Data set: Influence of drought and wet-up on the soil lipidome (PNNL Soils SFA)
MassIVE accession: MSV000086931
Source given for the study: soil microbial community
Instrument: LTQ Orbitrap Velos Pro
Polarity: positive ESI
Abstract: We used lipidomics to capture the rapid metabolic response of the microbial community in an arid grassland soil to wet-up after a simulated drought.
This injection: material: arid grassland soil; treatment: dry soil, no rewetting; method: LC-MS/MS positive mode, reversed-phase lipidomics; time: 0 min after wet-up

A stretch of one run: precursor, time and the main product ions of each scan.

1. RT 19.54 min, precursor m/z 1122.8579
540.4037: 98
558.3594: 207
559.4326: 163
629.4645: 54
637.6390: 47
669.6088: 172
687.6051: 402
719.5983: 999
751.6309: 537
765.8196: 73
783.0743: 56
783.7272: 379
1105.0138: 320
1105.8972: 54

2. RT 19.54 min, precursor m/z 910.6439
327.3702: 71
369.2953: 262
387.2456: 569
631.1808: 196
632.3141: 155
695.5957: 222
713.7227: 498
850.6815: 115
852.7397: 101
874.9031: 203
875.7062: 204
882.6024: 89
892.8063: 999
893.8204: 176

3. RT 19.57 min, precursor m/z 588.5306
475.4839: 46
534.5209: 124
552.6032: 310
569.8159: 160
570.5865: 999

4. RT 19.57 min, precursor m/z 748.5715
184.0729: 999
185.0765: 250
186.0771: 103
706.6518: 48

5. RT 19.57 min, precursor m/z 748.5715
184.0238: 999
184.9958: 247
186.0315: 95
468.5067: 60
480.4402: 51
486.3719: 152
498.4244: 109
593.5920: 106
688.7101: 69
705.7490: 57
706.8100: 276
729.7603: 94
730.6851: 416

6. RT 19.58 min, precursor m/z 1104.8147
1104.1801: 263
1104.9039: 999

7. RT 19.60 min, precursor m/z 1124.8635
685.0726: 171
687.9230: 247
689.6978: 324
719.8120: 157
720.8064: 277
721.7551: 705
752.9670: 224
753.8535: 455
784.9990: 302
785.6944: 531
1088.8811: 649
1093.1636: 207
1106.9058: 999
1107.8855: 200

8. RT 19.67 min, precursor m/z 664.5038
136.0615: 999
137.0649: 254
664.5035: 459

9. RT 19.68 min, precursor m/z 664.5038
135.9985: 999
137.0064: 305
300.3341: 60
383.3735: 48
455.3289: 42
509.6224: 63
528.5828: 42
591.5742: 114
608.5069: 106
628.6208: 67
645.5936: 193
646.6302: 753

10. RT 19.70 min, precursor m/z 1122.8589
541.3653: 48
558.2817: 274
559.2989: 143
643.4725: 48
661.3180: 108
669.4853: 55
687.6110: 159
701.4626: 55
719.6861: 292
751.6583: 280
783.7139: 146
1086.8165: 53
1104.9539: 259
1122.8727: 999

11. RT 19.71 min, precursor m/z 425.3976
95.0959: 122
109.0738: 116
111.1093: 122
123.1091: 120
125.1173: 75
137.0444: 78
151.0450: 57
333.3728: 144
349.3052: 67
351.3322: 207
369.3249: 999
407.3564: 288

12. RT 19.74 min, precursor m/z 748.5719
184.0730: 999
185.0765: 228
186.0773: 95
498.3781: 51

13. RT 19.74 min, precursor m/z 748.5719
184.0202: 999
185.0069: 288
186.0869: 91
468.4695: 151
480.3781: 133
486.3924: 228
498.3912: 478
568.6071: 69
586.6726: 70
706.8442: 48
712.7053: 41
729.8613: 71
730.7655: 264

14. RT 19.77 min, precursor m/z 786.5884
183.9877: 999
184.9760: 311
185.9686: 106
750.7576: 70
768.7392: 222

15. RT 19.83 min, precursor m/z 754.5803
104.1064: 64
184.0729: 999
294.3126: 47
326.3409: 92
613.5214: 59
704.6531: 58
718.6684: 93
722.6653: 183
736.6808: 315

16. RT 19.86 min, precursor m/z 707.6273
184.0546: 92
366.3224: 999
367.3087: 111
384.3294: 60
425.4207: 200
566.6813: 44
689.7194: 77

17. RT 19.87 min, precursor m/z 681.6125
338.2657: 999
339.2539: 106
356.2884: 74
366.2743: 74
380.3320: 43
397.3567: 239
622.5968: 43
645.5577: 126
662.6916: 121
663.6811: 542

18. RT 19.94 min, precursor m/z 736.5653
184.0731: 883
185.0768: 162
236.1487: 145
276.2681: 999
280.2628: 391
376.3205: 162
454.3522: 184
472.3624: 746
482.3831: 176
500.3938: 839
510.5025: 195
526.4974: 154
538.4970: 378
556.5081: 148

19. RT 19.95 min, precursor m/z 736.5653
184.0644: 125
276.2468: 81
368.4400: 91
394.4255: 84
454.4615: 215
472.4670: 500
473.4506: 83
482.4354: 207
500.4665: 620
501.4695: 97
538.5844: 597
556.5797: 999
558.5975: 217
574.5907: 373

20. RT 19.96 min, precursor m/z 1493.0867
1317.2076: 999
1318.1763: 911

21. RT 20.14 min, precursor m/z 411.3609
151.1837: 36
157.0900: 63
201.1310: 53
253.1830: 49
257.2130: 75
271.1747: 66
275.3251: 63
313.3386: 49
341.3708: 45
383.3154: 41
392.7103: 67
393.3354: 828
394.3905: 83
411.3667: 999

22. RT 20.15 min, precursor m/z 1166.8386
625.3905: 82
643.4005: 530
657.4345: 55
661.3882: 999
675.4900: 102
1001.7515: 46
1148.8823: 224

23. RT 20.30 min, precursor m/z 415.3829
97.0833: 91
109.1175: 77
110.0378: 43
242.1492: 69
256.1667: 87
260.1999: 42
284.2377: 67
298.2190: 93
299.2831: 41
302.2310: 55
396.3683: 999
397.3379: 716

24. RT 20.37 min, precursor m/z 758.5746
184.0364: 76
188.0046: 47
206.0144: 999
456.3182: 63
530.4601: 64
535.5461: 68
589.5938: 62
740.7019: 124

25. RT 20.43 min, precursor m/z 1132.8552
558.3936: 51
591.3464: 53
609.3976: 483
627.4100: 999
1001.8203: 56
1114.9453: 204

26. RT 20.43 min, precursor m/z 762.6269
184.0139: 132
236.1050: 44
480.4133: 342
481.4183: 41
482.4373: 360
483.4624: 40
498.4319: 771
499.4405: 85
500.4273: 999
501.4128: 111
719.7300: 47
720.7684: 88
743.6992: 56
744.7509: 132

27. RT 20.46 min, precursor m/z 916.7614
162.0756: 64
192.9975: 41
264.3041: 43
266.2825: 147
284.2942: 355
302.3056: 71
443.1725: 44
504.1673: 43
782.7722: 138
800.7844: 999
899.5302: 62

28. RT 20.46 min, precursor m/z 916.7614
755.6003: 107
818.8653: 999
836.8940: 677
898.7680: 113
899.6612: 50

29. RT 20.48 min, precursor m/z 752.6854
425.3953: 166
495.4189: 84
717.7081: 271
734.8833: 120
735.7377: 999

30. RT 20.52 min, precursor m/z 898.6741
232.0389: 48
336.1252: 999
354.0865: 484
880.7081: 175
